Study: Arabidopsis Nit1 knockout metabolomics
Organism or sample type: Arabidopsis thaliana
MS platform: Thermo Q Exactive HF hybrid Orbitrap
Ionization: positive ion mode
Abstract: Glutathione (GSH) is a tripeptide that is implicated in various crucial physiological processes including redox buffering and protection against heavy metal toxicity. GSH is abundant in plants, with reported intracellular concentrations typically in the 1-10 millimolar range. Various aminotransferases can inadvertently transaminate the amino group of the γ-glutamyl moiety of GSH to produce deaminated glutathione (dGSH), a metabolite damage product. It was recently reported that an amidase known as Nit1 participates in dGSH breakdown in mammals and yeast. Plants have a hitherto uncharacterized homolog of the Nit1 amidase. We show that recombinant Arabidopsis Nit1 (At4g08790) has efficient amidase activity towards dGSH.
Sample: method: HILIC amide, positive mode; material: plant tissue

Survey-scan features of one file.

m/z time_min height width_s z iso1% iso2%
337.1987 0.99 1.8e6 2 1 14 -
422.3746 0.99 1.6e6 2 - - -
225.1488 0.99 1.3e6 2 1 13 -
197.1175 0.99 9.6e5 3 1 13 -
146.0635 1.00 3.8e6 10 - - -
305.0959 1.00 2.4e6 2 - - -
228.0869 1.00 1.0e6 2 - - -
207.1593 1.01 7.1e6 3 1 10 -
291.0801 1.01 2.7e6 2 - - -
256.2274 1.01 2.1e6 2 - - -
225.9782 1.01 1.8e6 2 - - -
257.2226 1.01 1.7e6 2 - - -
201.0661 1.01 1.7e6 2 - - -
116.0530 1.01 1.7e6 2 - - -
258.1339 1.01 1.2e6 2 - - -
201.0483 1.02 2.5e6 2 - - -
107.0703 1.02 2.3e6 1 - - -
130.0500 1.02 1.9e6 11 - - -
224.1858 1.02 1.8e6 3 1 8 -
248.1140 1.02 1.6e6 2 - - -
109.1013 1.02 9.9e5 2 - - -
242.2116 1.02 9.8e5 3 - - -
180.1595 1.02 6.0e6 2 1 7 -
88.0758 1.02 3.9e6 4 - - -
266.1521 1.02 2.0e6 2 - - -
225.1963 1.02 1.5e6 2 - - -
184.1334 1.02 1.4e6 2 - - -
279.1561 1.03 4.8e6 2 1 14 -
272.0543 1.03 3.9e6 2 1 8 11
170.1000 1.03 3.4e6 2 - - -
256.0802 1.03 3.0e6 2 1 11 -
250.1781 1.03 2.0e6 2 - - -
461.2869 1.03 1.6e6 2 - - -
211.1695 1.03 1.4e6 3 - - -
193.1588 1.03 1.1e6 2 - - -
102.1279 1.04 3.8e6 3 - - -
239.1280 1.04 3.1e6 2 1 16 -
273.1235 1.04 3.0e6 2 1 22 -
92.0370 1.04 1.3e6 6 - - -
259.1080 1.04 7.9e6 2 1 14 -
453.1736 1.04 3.9e6 2 1 22 -
160.0758 1.04 2.9e6 2 - - -
256.1544 1.04 1.9e6 2 - - -
146.0602 1.04 1.3e6 2 - - -
204.1421 1.04 1.2e6 2 - - -
593.2760 1.04 9.9e5 2 - - -
166.1440 1.05 7.1e6 2 1 7 -
89.0598 1.05 2.0e6 4 - - -
439.1580 1.05 1.8e6 2 - - -
265.1405 1.05 1.7e6 2 - - -
156.0843 1.05 1.6e6 2 - - -
183.1018 1.05 1.3e6 2 - - -
200.1648 1.06 5.0e6 2 1 11 -
118.0652 1.06 2.1e6 8 - - -
243.9955 1.06 1.9e6 2 - - -
176.0708 1.06 1.5e6 3 - - -
216.1421 1.06 1.1e6 2 - - -
372.3476 1.07 3.0e6 2 1 23 -
172.0970 1.07 1.7e6 2 - - -
173.1650 1.07 1.4e6 2 - - -
235.1365 1.07 1.2e6 2 - - -
224.1080 1.07 4.6e6 2 - - -
247.1840 1.07 3.9e6 2 1 12 -
240.0820 1.07 3.8e6 2 - - -
88.0758 1.07 3.7e6 4 - - -
327.2646 1.07 1.1e6 2 - - -
251.1855 1.08 4.3e6 2 1 13 -
138.1278 1.08 2.7e6 2 - - -
186.1489 1.08 1.2e6 2 - - -
193.0505 1.09 3.0e6 2 - - -
237.1091 1.09 2.1e6 2 - - -
133.0682 1.09 2.0e6 2 - - -
230.0073 1.09 1.3e6 2 - - -
214.0334 1.09 1.0e6 2 - - -
205.0974 1.10 3.1e6 2 - - -
369.0796 1.10 2.6e6 1 - - -
135.1016 1.10 2.3e6 3 - - -
71.9905 1.10 6.3e6 2 - - -
118.0686 1.10 4.3e6 2 - - -
223.0935 1.10 3.3e6 3 - - -
200.0177 1.10 2.8e6 3 - - -
98.0601 1.10 2.5e6 1 - - -
182.0271 1.10 1.8e6 3 - - -
115.0367 1.10 1.7e6 3 - - -
111.0918 1.10 1.6e6 3 - - -
215.9917 1.11 2.2e6 3 - - -
210.0925 1.11 2.0e6 2 - - -
226.0664 1.11 1.5e6 2 - - -
124.1122 1.11 1.1e6 2 - - -
195.0624 1.11 1.1e6 2 - - -
607.2920 1.12 5.3e6 2 1 37 -
130.0653 1.12 2.7e6 2 - - -
118.0322 1.13 6.0e6 1 - - -
164.0200 1.13 5.8e6 2 1 4 -
102.1278 1.13 3.9e6 5 - - -
172.1333 1.13 3.6e6 3 - - -
105.0370 1.13 1.0e6 2 - - -
180.0689 1.13 4.1e6 2 - - -
111.1169 1.13 2.1e6 2 1 8 -
258.0113 1.13 1.4e6 1 - - -
